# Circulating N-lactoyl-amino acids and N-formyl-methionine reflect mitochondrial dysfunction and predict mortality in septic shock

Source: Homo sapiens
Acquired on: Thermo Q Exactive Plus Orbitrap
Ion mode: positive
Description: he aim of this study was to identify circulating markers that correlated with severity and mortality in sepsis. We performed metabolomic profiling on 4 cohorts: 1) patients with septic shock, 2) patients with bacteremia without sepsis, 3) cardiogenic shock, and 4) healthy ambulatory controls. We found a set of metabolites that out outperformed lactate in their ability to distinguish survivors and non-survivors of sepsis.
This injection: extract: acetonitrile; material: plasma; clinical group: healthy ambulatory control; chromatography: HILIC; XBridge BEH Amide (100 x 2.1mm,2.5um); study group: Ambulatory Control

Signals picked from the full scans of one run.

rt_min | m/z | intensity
2.81 | 512.335 | 6.4e5
2.81 | 271.165 | 4.2e5
2.81 | 358.259 | 4.0e5
2.81 | 146.081 | 1.6e5
2.81 | 248.168 | 1.3e5
2.81 | 494.285 | 8.0e4
2.81 | 199.108 | 7.9e4
2.81 | 467.348 | 7.9e4
2.81 | 235.119 | 6.9e4
2.81 | 387.137 | 5.4e4
2.81 | 234.085 | 4.4e4
2.83 | 85.028 | 1.4e5
2.83 | 140.082 | 9.4e4
2.83 | 198.062 | 9.1e4
2.83 | 375.137 | 7.8e4
2.83 | 167.074 | 6.0e4
2.83 | 189.055 | 4.0e4
2.83 | 309.121 | 3.9e4
2.85 | 132.987 | 2.5e5
2.85 | 135.997 | 1.7e5
2.87 | 290.230 | 5.7e4
2.87 | 176.035 | 4.1e4
2.87 | 229.144 | 4.0e4
2.89 | 360.274 | 3.4e5
2.89 | 293.147 | 2.5e5
2.89 | 601.146 | 1.6e5
2.89 | 154.053 | 5.6e4
2.89 | 375.098 | 4.5e4
2.89 | 183.074 | 4.0e4
2.91 | 359.142 | 4.0e5
2.91 | 472.303 | 3.1e5
2.91 | 345.227 | 1.3e5
2.91 | 154.123 | 7.6e4
2.91 | 285.071 | 6.9e4
2.91 | 108.056 | 5.7e4
2.91 | 172.146 | 5.5e4
2.93 | 114.091 | 4.7e5
2.93 | 432.311 | 3.8e5
2.93 | 180.066 | 3.3e5
2.93 | 105.034 | 2.6e5
2.93 | 190.050 | 2.0e5
2.93 | 355.080 | 1.5e5
2.93 | 137.071 | 1.4e5
2.93 | 479.229 | 9.8e4
2.93 | 356.243 | 9.2e4
2.93 | 143.082 | 8.8e4
2.93 | 278.175 | 7.8e4
2.93 | 174.055 | 7.6e4
2.93 | 259.165 | 6.9e4
2.93 | 162.058 | 6.3e4
2.93 | 289.071 | 5.1e4
2.93 | 100.039 | 4.3e4
2.93 | 139.048 | 4.3e4
2.96 | 122.081 | 5.8e5
2.96 | 583.255 | 4.9e5
2.96 | 450.321 | 4.5e5
2.96 | 324.059 | 3.0e5
2.96 | 414.300 | 2.3e5
2.96 | 215.070 | 2.3e5
2.96 | 125.071 | 1.7e5
2.96 | 359.125 | 1.6e5
2.96 | 166.072 | 1.2e5
2.96 | 203.089 | 1.1e5
2.96 | 173.078 | 7.4e4
2.96 | 386.124 | 7.1e4
2.96 | 288.087 | 6.7e4
2.96 | 281.147 | 6.2e4
2.96 | 214.073 | 5.5e4
2.96 | 263.089 | 5.0e4
2.96 | 127.039 | 4.8e4
2.96 | 135.092 | 4.2e4
2.96 | 312.126 | 3.9e4
2.98 | 308.085 | 5.5e5
2.98 | 154.061 | 3.9e5
2.98 | 286.103 | 2.8e5
2.98 | 195.077 | 6.8e4
2.98 | 185.092 | 6.4e4
3.00 | 341.157 | 2.1e5
3.00 | 430.162 | 4.7e4
3.02 | 305.086 | 7.2e5
3.02 | 151.062 | 6.9e5
3.02 | 321.059 | 2.6e5
3.02 | 136.062 | 1.1e5
3.02 | 190.144 | 5.3e4
3.04 | 283.104 | 3.3e5
3.04 | 262.180 | 1.6e5
3.04 | 246.109 | 8.1e4
3.04 | 302.173 | 8.0e4
3.04 | 230.140 | 7.4e4
3.04 | 319.136 | 7.0e4
3.04 | 245.100 | 4.6e4
3.06 | 279.132 | 1.1e6
3.06 | 224.029 | 2.6e5
3.06 | 107.967 | 1.8e5
3.06 | 199.001 | 1.7e5
3.06 | 256.300 | 1.3e5
3.06 | 295.105 | 1.2e5
3.06 | 121.065 | 1.1e5
3.06 | 174.998 | 1.1e5
3.06 | 144.982 | 9.9e4
